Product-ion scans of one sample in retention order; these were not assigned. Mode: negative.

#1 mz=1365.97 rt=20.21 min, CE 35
m/z: 1263.36
intensity: 999

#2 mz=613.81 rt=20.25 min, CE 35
m/z: 523.85 527.69 541.64 567.96 570.15 573.41 595.55 604.71 606.79 614.09
intensity: 425 372 202 280 254 999 823 408 627 416

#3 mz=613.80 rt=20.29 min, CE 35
m/z: 523.55 539.01 545.47 557.83 567.83 570.43 578.89 582.79 595.81 604.61
intensity: 324 425 359 553 647 505 999 388 984 752

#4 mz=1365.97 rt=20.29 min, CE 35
m/z: 1105.73 1328.83
intensity: 999 464

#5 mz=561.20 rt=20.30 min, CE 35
m/z: 388.98 436.38 454.60 470.88 478.90 514.35 516.61 523.69 542.77 551.71
intensity: 182 166 206 321 230 143 175 151 999 472

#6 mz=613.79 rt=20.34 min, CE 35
m/z: 306.05 527.35 555.79 567.75 570.05 583.23 587.77 591.39 595.57 605.76
intensity: 196 999 414 596 568 260 183 774 556 917

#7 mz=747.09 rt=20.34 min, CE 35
m/z: 485.21 531.98 640.07 676.56 685.68 700.51 728.90 732.94
intensity: 59 163 999 55 64 355 700 43

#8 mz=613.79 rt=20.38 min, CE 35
m/z: 523.77 539.77 567.93 569.44 577.03 580.61 590.29 595.78 599.57 606.35
intensity: 428 102 280 95 117 538 999 842 119 145

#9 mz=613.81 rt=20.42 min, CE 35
m/z: 490.22 539.96 567.07 567.97 585.53 590.74 593.12 595.81 596.61 604.16
intensity: 201 341 231 159 122 731 192 999 172 343

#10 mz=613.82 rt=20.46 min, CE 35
m/z: 567.50 569.50 584.36 591.19 591.99 594.49 595.84 596.76 598.22 603.27
intensity: 461 484 999 600 411 659 689 316 220 883

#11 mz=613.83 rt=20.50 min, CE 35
m/z: 552.73 567.72 584.65 585.67 590.35 591.24 591.88 595.62 599.79 607.30
intensity: 156 172 677 185 127 999 393 244 111 222

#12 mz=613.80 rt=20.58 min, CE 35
m/z: 357.29 518.11 523.64 556.76 581.30 590.20 590.82 594.62 595.77 604.12
intensity: 294 390 247 348 340 759 319 665 999 629

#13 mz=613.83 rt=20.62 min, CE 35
m/z: 523.75 545.77 553.98 567.82 569.03 570.04 579.88 590.60 595.11 595.97
intensity: 175 88 91 344 643 85 407 999 127 168

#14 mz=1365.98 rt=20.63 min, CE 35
m/z: 1347.08
intensity: 999

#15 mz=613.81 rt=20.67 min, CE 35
m/z: 545.09 567.68 569.86 580.90 595.93 599.62 603.66 613.59
intensity: 999 215 586 297 169 307 998 238

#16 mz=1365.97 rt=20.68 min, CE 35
m/z: 1347.40
intensity: 999

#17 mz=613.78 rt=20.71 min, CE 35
m/z: 517.85 543.82 567.58 569.04 569.88 577.22 590.23 594.94 595.94 597.03
intensity: 401 126 552 999 290 276 397 180 845 574

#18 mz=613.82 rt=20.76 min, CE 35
m/z: 540.09 567.72 570.83 585.88 590.79 594.45 596.79 597.81
intensity: 201 903 433 595 999 227 785 202

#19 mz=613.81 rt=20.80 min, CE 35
m/z: 495.63 552.45 567.01 568.04 590.22 595.77 596.88 598.70 600.32 604.37
intensity: 438 324 999 256 271 549 518 865 823 510

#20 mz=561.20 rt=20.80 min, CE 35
m/z: 414.98 498.60 514.76 524.92 537.84 539.30 542.57 543.55 544.31 552.44
intensity: 265 217 999 166 512 416 942 654 276 316

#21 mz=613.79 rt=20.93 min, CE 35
m/z: 424.73
intensity: 999

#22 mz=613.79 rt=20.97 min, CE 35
m/z: 468.06 475.73 503.96 558.90 567.71 577.76 594.92 595.56 598.77 614.02
intensity: 321 215 284 145 919 999 192 509 145 157

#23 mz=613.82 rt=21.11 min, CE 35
m/z: 524.03 539.62 550.44 551.91 567.91 568.58 585.84 591.46 605.10 613.95
intensity: 246 520 246 565 999 770 582 255 348 371

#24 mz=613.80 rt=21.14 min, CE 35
m/z: 523.69 525.80 563.06 567.18 567.94 581.77 596.17 604.33
intensity: 177 168 72 141 999 459 943 472

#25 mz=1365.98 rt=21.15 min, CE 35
m/z: 1206.57 1347.18
intensity: 999 619

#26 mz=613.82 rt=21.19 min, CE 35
m/z: 468.07 567.96 570.00 581.94 596.01 604.23
intensity: 85 191 82 278 122 999

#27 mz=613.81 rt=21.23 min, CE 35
m/z: 539.77 569.69 581.16 583.37 590.44 591.56
intensity: 292 760 999 460 884 253

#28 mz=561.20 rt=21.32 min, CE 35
m/z: 473.08 493.69 498.74 504.88 515.07 518.87 528.88 538.15 538.81 542.97
intensity: 92 157 261 183 596 198 146 999 368 138

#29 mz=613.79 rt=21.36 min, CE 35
m/z: 467.08 522.87 556.85 558.33 566.73 567.71 590.86 594.36 595.71 613.72
intensity: 322 682 416 417 676 572 999 445 471 336

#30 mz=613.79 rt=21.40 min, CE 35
m/z: 549.92 567.98 578.04 591.08 595.07 595.75 613.99
intensity: 436 999 322 483 108 515 267

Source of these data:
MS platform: LTQ-FT (Thermo Fisher Scientific)
Run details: a blank or control run
Data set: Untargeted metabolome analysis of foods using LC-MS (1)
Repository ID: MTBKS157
